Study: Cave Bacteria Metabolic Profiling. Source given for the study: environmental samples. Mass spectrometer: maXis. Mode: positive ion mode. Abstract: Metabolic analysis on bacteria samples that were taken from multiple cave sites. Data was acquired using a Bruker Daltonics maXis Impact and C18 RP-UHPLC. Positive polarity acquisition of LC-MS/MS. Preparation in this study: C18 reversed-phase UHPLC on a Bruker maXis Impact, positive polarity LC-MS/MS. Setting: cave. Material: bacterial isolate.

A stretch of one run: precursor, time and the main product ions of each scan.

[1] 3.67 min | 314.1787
86.095	4
91.055	5
103.055	4
110.071	6
116.070	5
120.080	43
121.084	6
127.087	9
155.082	16
185.100	4
201.122	4
217.134	100
218.138	17
229.154	5
245.129	37
246.131	6
284.143	5
302.148	7

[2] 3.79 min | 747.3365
129.102	8
147.113	12
183.150	5
215.138	4
217.131	6
226.155	13
229.154	8
232.063	6
244.129	5
244.165	100
245.169	11
263.138	5
357.110	30
358.113	7
488.285	4
747.336	79

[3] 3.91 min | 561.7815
110.069	8
116.070	9
120.079	10
136.075	100
137.078	8
183.150	9
211.144	7
217.133	52
218.136	11
229.155	10
230.112	22
235.143	47
236.146	7
245.129	13
263.138	17
264.140	7
337.220	8
359.202	8
361.195	7
502.265	7
519.248	9
527.295	11

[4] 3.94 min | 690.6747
120.080	33
183.149	17
195.113	27
212.103	21
215.139	17
217.083	29
226.118	27
229.155	100
230.157	20
235.117	15
244.129	24
269.106	28
278.150	17
296.160	22
323.170	17
331.161	37
360.191	18
380.171	16
397.166	17
428.213	69
429.215	18
673.342	17

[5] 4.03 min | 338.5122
84.080	9
107.047	13
110.071	100
120.079	18
122.095	10
129.069	11
129.101	27
130.086	21
136.065	11
147.113	18
181.133	9
195.111	14
217.131	16
226.156	11
233.116	13
234.123	71
235.128	14
240.130	9
244.167	32
245.169	8
266.156	14
274.106	8

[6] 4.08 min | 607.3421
116.072	6
120.082	6
136.077	22
155.084	21
183.152	24
185.167	20
213.089	22
213.162	18
217.136	20
218.139	6
229.158	7
230.117	100
231.118	11
240.175	8
245.131	14
252.138	12
261.128	6
337.228	28
338.230	8
365.222	18
376.227	6
399.207	9

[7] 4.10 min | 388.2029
84.044	26
98.061	32
120.081	47
171.151	100
177.104	30
184.079	39
217.138	31
229.100	53
245.133	35
264.069	38
273.095	29
297.146	56
300.104	32
311.143	36
318.116	62
320.152	51
320.653	36
346.681	35
348.091	29
361.664	69
368.676	47
370.177	27

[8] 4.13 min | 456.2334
86.095	4
110.070	10
116.069	8
119.047	5
120.078	6
136.075	100
137.078	9
183.147	6
217.132	6
229.154	11
235.143	18
292.126	14
394.188	5
405.208	10
406.211	4
439.194	13

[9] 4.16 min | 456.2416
110.072	26
116.071	11
120.082	11
129.105	8
136.077	100
137.080	13
141.105	7
166.064	7
183.094	8
184.079	9
217.133	12
229.100	26
229.158	13
235.148	33
284.127	7
286.178	7
292.131	12
325.171	8
393.191	10
405.215	9
439.199	19
449.214	7

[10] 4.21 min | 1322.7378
229.155	9
245.119	9
298.178	8
326.206	7
397.246	23
398.248	8
455.263	14
468.317	8
496.315	33
497.317	9
583.323	23
584.327	10
593.366	8
682.396	8
827.431	100
828.433	43
829.436	16
926.498	19
927.498	9
1078.628	20
1079.637	9
1322.738	86

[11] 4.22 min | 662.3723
120.080	14
147.077	8
148.059	12
197.129	9
199.108	12
211.145	10
227.103	9
229.153	16
230.113	9
244.129	39
245.113	100
246.117	13
269.107	12
298.175	25
341.180	32
342.182	20
397.243	21
455.265	16
496.311	24
497.314	9
583.322	25
584.323	10

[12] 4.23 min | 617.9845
110.070	37
120.080	41
147.076	29
169.135	14
183.148	26
195.113	19
215.138	19
217.133	15
227.103	16
229.153	25
235.118	16
244.129	100
245.128	24
266.125	24
278.150	27
296.160	21
341.182	73
342.182	30
363.178	15
405.722	15
419.721	24
540.003	29

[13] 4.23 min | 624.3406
169.133	5
197.128	7
212.102	12
229.154	34
230.158	5
281.150	7
309.143	7
477.989	4
540.005	13
558.015	6
622.028	100

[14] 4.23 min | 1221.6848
213.121	15
229.153	26
230.113	16
245.116	17
296.196	24
326.206	19
395.264	14
455.269	17
583.323	49
584.323	22
682.402	16
781.455	17
827.429	77
828.433	29
829.434	21
880.532	15
926.492	36
927.500	14
977.580	21
1025.556	18
1026.550	14
1221.687	100

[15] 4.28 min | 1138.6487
229.156	17
358.196	13
360.193	18
383.227	12
455.264	22
486.264	15
555.329	12
583.325	69
584.323	21
682.399	11
766.487	13
781.459	54
782.461	28
827.427	43
828.431	19
829.439	12
894.542	16
895.540	20
940.512	63
941.512	51
942.515	20
1138.649	100

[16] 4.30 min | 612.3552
120.080	38
171.149	100
195.112	18
197.128	22
199.108	54
199.144	97
217.134	37
227.101	69
229.119	25
245.126	42
326.171	14
342.181	49
344.181	63
358.212	18
427.270	23
455.265	45
456.266	17
472.290	20
486.271	15
555.329	14
583.321	64
584.324	21

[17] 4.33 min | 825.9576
169.133	15
197.128	19
199.107	26
227.103	46
229.118	15
230.114	35
244.128	9
296.196	32
331.160	18
342.181	15
344.181	100
345.184	21
395.264	15
455.263	15
583.323	50
584.326	19
608.339	9
626.348	17
707.406	20
708.404	12
725.416	39
726.420	16

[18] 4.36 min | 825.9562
169.133	16
197.130	16
199.106	23
227.101	53
229.116	24
229.153	18
230.113	37
244.127	17
296.196	29
298.174	12
331.160	16
342.178	15
344.180	100
345.183	19
395.263	14
455.262	20
527.278	13
583.322	57
584.323	17
626.348	17
707.406	25
725.415	33

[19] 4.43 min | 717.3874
120.080	8
169.134	44
197.128	15
217.133	8
245.114	100
246.117	11
292.129	9
310.140	26
342.181	18
381.212	30
382.215	8
409.208	47
410.210	13
455.264	17
472.292	9
480.279	10
508.275	33
509.278	10
555.328	9
583.322	43
584.325	13
607.342	8

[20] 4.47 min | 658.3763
120.081	25
126.054	18
169.133	12
183.149	20
195.113	20
197.128	17
211.145	23
217.132	18
227.104	12
229.154	14
245.114	100
246.118	13
308.194	12
342.180	29
409.242	12
427.267	13
455.267	28
486.270	11
537.299	10
583.323	35
584.328	15
638.349	11

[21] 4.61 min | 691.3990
120.080	42
169.133	29
183.149	58
197.128	40
199.108	44
211.144	43
217.132	49
227.102	90
229.118	36
229.154	54
245.127	67
250.119	33
342.180	57
344.179	99
358.214	44
367.214	24
454.223	27
455.265	52
472.287	29
583.324	100
584.326	42
638.350	37

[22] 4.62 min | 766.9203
169.133	55
197.128	28
199.107	23
227.102	39
229.118	25
229.154	29
245.127	19
310.138	52
342.178	24
344.182	74
381.212	55
382.216	20
409.207	100
410.212	35
427.269	20
455.267	36
480.281	31
508.273	70
509.277	27
583.322	62
584.327	27
607.339	20

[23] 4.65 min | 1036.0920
120.080	5
199.106	10
227.102	46
229.119	9
247.129	5
342.179	7
344.181	100
345.183	22
346.187	6
427.269	5
454.228	7
455.224	5
455.266	8
472.242	9
486.271	6
583.324	38
584.324	12
751.437	8
926.493	26
927.501	16
928.496	6
947.558	6

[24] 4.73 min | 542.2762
110.070	29
116.068	61
120.055	29
129.103	30
136.075	100
138.126	28
155.082	39
183.146	40
187.105	21
213.084	64
217.131	30
229.152	36
233.138	25
245.126	29
252.134	37
261.128	23
284.160	30
285.196	40
312.155	31
337.219	28
358.180	21
475.214	41

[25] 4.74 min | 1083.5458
155.081	6
211.143	7
229.157	7
245.115	7
308.201	7
337.219	12
338.230	6
344.180	8
365.217	14
475.220	6
476.215	6
572.259	6
577.292	7
583.347	6
609.342	11
676.361	8
719.332	9
772.409	6
839.438	7
840.433	7
1055.546	9
1083.541	100

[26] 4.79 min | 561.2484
110.071	27
116.069	31
120.079	26
129.101	42
136.074	49
171.144	27
173.085	30
183.149	28
184.095	27
227.099	36
278.157	26
303.199	31
381.658	26
392.177	32
394.193	48
394.701	38
433.186	28
441.212	37
454.201	27
512.240	28
525.759	35
561.245	100

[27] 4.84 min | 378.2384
84.083	23
131.085	12
133.969	11
137.118	13
152.889	11
161.108	12
172.075	100
175.085	12
186.050	21
190.125	12
212.110	13
219.136	16
226.118	13
229.147	12
231.122	12
238.115	20
249.098	14
277.186	12
291.221	15
307.140	11
309.133	12
319.133	11

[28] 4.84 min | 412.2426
110.069	10
129.100	5
134.059	5
135.063	6
160.074	5
172.075	24
173.076	5
176.067	8
188.069	100
189.071	10
210.089	6
237.114	5
254.117	6
268.132	5
310.174	6
376.224	9
392.220	4
394.235	11

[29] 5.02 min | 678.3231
116.070	23
129.101	9
183.149	50
187.072	5
211.143	39
212.145	8
217.113	6
229.155	10
258.048	11
275.114	6
277.178	6
280.139	6
315.153	8
325.129	100
326.134	41
326.207	13
327.210	7
353.124	53
354.127	13
355.126	7
450.175	13
451.181	9

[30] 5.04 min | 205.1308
45.050	10
51.059	9
87.052	12
103.053	21
105.070	100
106.075	22
108.014	11
112.991	10
119.068	9
121.102	10
131.052	11
131.073	10
133.065	10
138.146	9
143.073	15
146.060	18
148.072	9
156.092	10
160.087	12
162.099	9
178.946	10
183.072	11

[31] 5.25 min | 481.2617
84.083	10
86.102	9
98.022	9
110.069	11
121.041	9
129.103	10
138.069	8
146.059	10
160.996	8
197.044	9
201.085	9
221.105	8
228.064	13
263.157	8
264.151	9
275.081	8
348.178	9
358.796	9
362.181	11
408.195	8
438.930	8
481.263	100

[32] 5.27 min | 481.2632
95.065	11
110.072	27
115.086	10
120.076	13
130.062	10
136.076	12
143.084	12
150.126	11
162.067	11
172.095	14
227.120	10
257.138	12
279.221	11
281.171	11
283.218	10
301.060	10
304.161	11
307.107	12
330.288	10
431.520	10
462.685	11
481.260	100

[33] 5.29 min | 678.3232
116.071	23
183.149	88
184.152	11
211.144	75
212.146	19
229.153	10
240.042	16
258.051	29
259.051	7
269.068	4
325.130	100
326.134	20
326.207	24
327.211	6
353.124	67
354.125	14
450.176	23
451.179	4

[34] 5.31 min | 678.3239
116.070	12
183.150	70
184.153	15
211.144	59
212.145	8
229.154	10
240.043	9
258.051	33
325.129	100
326.133	19
326.206	22
327.210	9
353.124	63
354.129	19
450.177	10
451.181	6
563.257	6

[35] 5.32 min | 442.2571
99.079	24
105.066	27
110.077	29
129.103	23
136.076	23
145.100	32
146.061	38
158.096	28
172.077	61
176.069	100
178.083	29
185.086	23
188.071	92
210.091	40
220.094	23
248.109	27
252.141	32
268.134	42
310.147	79
311.144	28
352.153	30
442.254	28

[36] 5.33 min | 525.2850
86.096	10
87.043	11
110.069	19
120.079	19
129.101	18
164.118	10
173.127	11
179.114	10
197.124	11
252.083	11
253.088	10
257.190	12
270.091	9
287.014	10
299.234	9
311.211	10
341.143	18
421.135	9
461.348	9
481.253	10
501.103	9
525.286	100

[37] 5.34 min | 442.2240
93.071	21
146.060	89
172.076	100
176.070	53
178.088	23
185.071	21
188.069	49
189.073	34
193.091	22
200.071	17
210.090	22
226.085	17
236.108	25
248.105	20
249.111	20
250.123	45
266.116	17
268.132	25
280.144	28
310.144	36
374.209	21
440.241	26

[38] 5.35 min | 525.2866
101.058	7
110.072	13
120.067	9
120.084	8
172.098	8
179.159	9
200.145	10
238.112	8
244.126	9
247.087	9
271.084	11
289.758	8
314.044	8
320.200	8
325.163	8
339.143	9
372.206	9
398.693	8
463.203	9
501.304	9
510.303	8
525.289	100

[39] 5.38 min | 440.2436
116.074	7
143.104	6
146.063	8
158.083	8
172.075	100
173.079	16
174.082	6
176.068	11
185.070	6
188.071	12
189.071	10
202.127	6
226.118	7
233.189	7
268.129	8
280.142	7
302.158	6
310.137	7
406.238	7
437.236	13
438.241	7
440.242	24

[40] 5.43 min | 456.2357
73.884	8
99.083	8
110.068	11
116.067	11
124.086	12
129.102	11
134.066	8
156.081	7
160.075	9
166.990	7
188.070	100
189.070	10
190.088	7
221.073	8
226.977	7
260.160	9
287.158	8
301.084	10
318.065	8
361.178	7
373.107	9
456.236	20

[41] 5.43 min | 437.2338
59.019	10
109.099	13
132.975	12
133.064	10
163.075	14
168.068	11
172.075	16
175.074	11
191.112	10
193.084	16
201.093	11
212.083	10
217.133	10
231.117	10
236.060	10
270.723	10
279.103	11
280.944	10
286.226	10
337.216	10
435.380	12
437.235	100

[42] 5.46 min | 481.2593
110.069	13
120.082	8
136.076	20
142.083	9
172.096	10
199.109	12
211.142	11
212.040	8
252.029	8
252.130	9
269.045	10
289.069	8
303.122	12
311.913	8
318.999	9
324.221	8
325.188	10
327.720	8
341.169	9
341.236	10
371.125	8
481.259	100

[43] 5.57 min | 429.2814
84.960	4
93.069	4
107.084	6
110.071	5
123.054	4
133.064	12
159.098	8
165.084	6
172.098	7
175.062	7
176.070	6
181.138	4
188.072	7
192.065	8
202.100	5
203.084	5
222.102	4
225.066	5
285.007	5
316.202	5
387.231	8
429.281	100

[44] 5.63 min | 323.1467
84.959	10
126.995	9
134.018	9
145.067	10
148.019	9
163.114	9
185.055	9
197.130	13
198.848	9
202.005	10
215.035	9
216.013	9
245.996	16
251.120	17
260.010	27
277.109	11
278.021	32
279.700	9
290.023	17
291.039	10
308.031	27
323.145	100

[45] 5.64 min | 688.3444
116.069	31
129.069	12
147.077	17
183.148	50
211.142	89
250.058	19
268.070	55
326.206	35
335.151	100
336.153	19
363.144	59
364.140	16
381.086	13
417.211	13
453.199	14
460.199	28
465.220	12
479.067	13
542.590	12
546.593	12
552.095	12
617.433	14

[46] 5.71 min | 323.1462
84.958	15
130.066	8
144.048	9
148.976	8
149.107	8
152.039	9
167.007	8
182.009	10
183.076	10
199.091	10
205.957	9
223.099	8
230.005	14
246.127	8
251.124	25
260.010	24
262.013	9
278.018	21
290.017	13
304.150	9
308.033	34
323.145	100

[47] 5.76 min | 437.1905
87.043	22
99.082	21
129.012	22
130.071	21
136.076	37
146.098	22
147.003	20
158.085	23
169.093	22
187.069	29
188.070	27
202.081	28
240.089	25
250.114	21
272.168	20
278.030	24
293.012	21
306.154	29
319.116	23
394.114	22
415.148	22
437.188	100

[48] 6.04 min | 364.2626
84.078	9
84.958	9
109.097	9
110.976	11
126.966	9
133.104	10
146.055	14
155.998	9
171.079	10
172.076	100
183.078	9
185.073	9
186.106	10
190.045	9
234.150	9
269.110	9
271.093	9
286.075	11
294.901	9
316.130	9
359.248	10
364.266	13

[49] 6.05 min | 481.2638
110.075	10
123.050	8
130.083	13
165.092	8
172.097	13
183.102	9
186.112	8
212.090	7
215.152	9
232.129	8
234.092	7
245.963	8
254.094	16
268.133	9
278.150	8
295.061	7
313.207	8
314.919	8
329.739	8
363.806	8
379.141	8
481.262	100

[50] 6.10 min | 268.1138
87.042	68
107.051	50
110.068	92
120.968	50
129.100	69
133.919	50
135.079	50
140.997	50
146.081	65
158.008	53
158.194	76
166.873	54
181.097	76
184.203	74
186.122	50
186.224	50
187.118	100
197.062	59
200.989	50
201.765	49
217.124	51
235.070	57

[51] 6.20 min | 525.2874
99.056	7
110.069	10
124.073	8
129.105	7
170.097	7
196.149	7
233.995	7
254.113	8
268.104	7
322.177	7
335.155	7
337.107	9
338.112	11
355.696	8
395.208	9
446.030	7
486.067	7
491.216	7
508.284	10
518.413	8
523.231	9
525.288	100

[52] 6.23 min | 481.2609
86.095	6
87.047	6
95.084	8
115.042	7
145.971	8
156.142	6
160.001	6
170.118	7
172.095	20
173.106	6
207.263	7
226.042	6
237.113	7
254.101	8
255.103	9
293.176	6
303.039	6
307.283	6
309.076	6
390.044	6
479.247	7
481.263	100

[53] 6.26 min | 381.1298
172.075	100
173.078	14
186.092	6
212.107	6
364.263	23
365.266	9

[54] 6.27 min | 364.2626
172.076	100
173.079	12
186.091	6
212.109	5
238.124	5
364.263	29

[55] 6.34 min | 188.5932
78.010	52
87.047	46
96.091	51
127.078	55
130.083	46
139.058	100
142.068	45
142.081	63
147.117	50
152.066	53
155.837	54
156.078	64
157.052	48
157.069	83
158.046	45
158.071	44
160.119	48
165.084	91
166.090	45
167.084	45
177.079	50
186.027	53

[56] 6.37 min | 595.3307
116.069	15
173.068	19
197.122	16
204.112	15
230.116	22
265.006	23
273.110	17
284.033	15
295.163	19
313.272	30
317.142	29
319.216	15
323.163	17
329.086	16
335.152	100
336.157	18
339.157	15
353.161	56
393.759	15
438.089	15
539.279	26
580.283	16

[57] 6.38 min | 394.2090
118.962	12
120.009	10
120.977	8
134.060	12
146.062	7
160.074	10
167.085	8
176.069	34
180.011	6
188.070	100
189.072	15
210.094	9
226.985	6
248.104	9
254.123	6
312.192	14
317.143	7
335.153	15
336.155	6
353.165	8
379.319	6
394.206	12

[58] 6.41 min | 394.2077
85.030	12
119.002	9
120.011	24
120.977	19
121.026	9
146.059	10
173.079	14
176.069	27
188.071	100
189.070	15
193.065	9
210.093	10
210.157	13
211.098	10
216.097	14
218.054	11
221.099	15
313.207	13
335.152	11
336.891	9
374.141	10
379.308	15

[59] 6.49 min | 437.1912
98.971	14
119.089	20
121.095	19
135.084	19
156.084	15
156.978	24
158.092	24
158.964	16
172.095	22
173.099	15
175.119	25
197.042	26
209.107	16
221.117	16
223.054	16
232.968	15
314.865	17
361.069	17
367.077	15
421.347	17
422.338	16
437.195	100

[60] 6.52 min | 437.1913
147.121	24
149.099	25
150.913	19
158.094	27
160.008	19
161.003	22
172.075	19
172.095	24
175.116	46
179.079	19
197.050	43
212.085	29
223.126	19
255.087	20
257.190	20
301.159	22
336.129	21
367.248	22
371.217	19
381.874	20
421.844	21
437.193	100

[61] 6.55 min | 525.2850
169.095	7
172.095	9
216.091	7
223.045	6
227.095	6
254.141	6
267.134	8
281.180	7
289.119	6
303.191	6
307.183	10
333.162	6
361.345	6
367.199	9
385.132	7
400.699	7
426.209	6
436.870	7
450.790	6
502.274	7
513.202	6
525.286	100

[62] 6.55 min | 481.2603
107.086	7
138.064	7
140.070	7
154.095	13
172.095	19
172.955	9
184.101	6
197.049	8
220.882	7
225.131	8
240.085	8
247.134	7
265.214	9
285.104	7
294.133	6
322.162	6
341.228	7
360.129	7
395.223	8
404.236	6
479.203	9
481.262	100

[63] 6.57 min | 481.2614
101.058	9
183.040	8
185.017	8
190.119	8
194.091	8
197.127	7
207.049	7
233.068	8
235.145	7
250.196	8
254.105	11
257.069	8
265.111	7
291.191	17
304.140	8
320.143	7
326.987	8
353.196	9
387.966	8
458.691	8
479.208	14
481.263	100
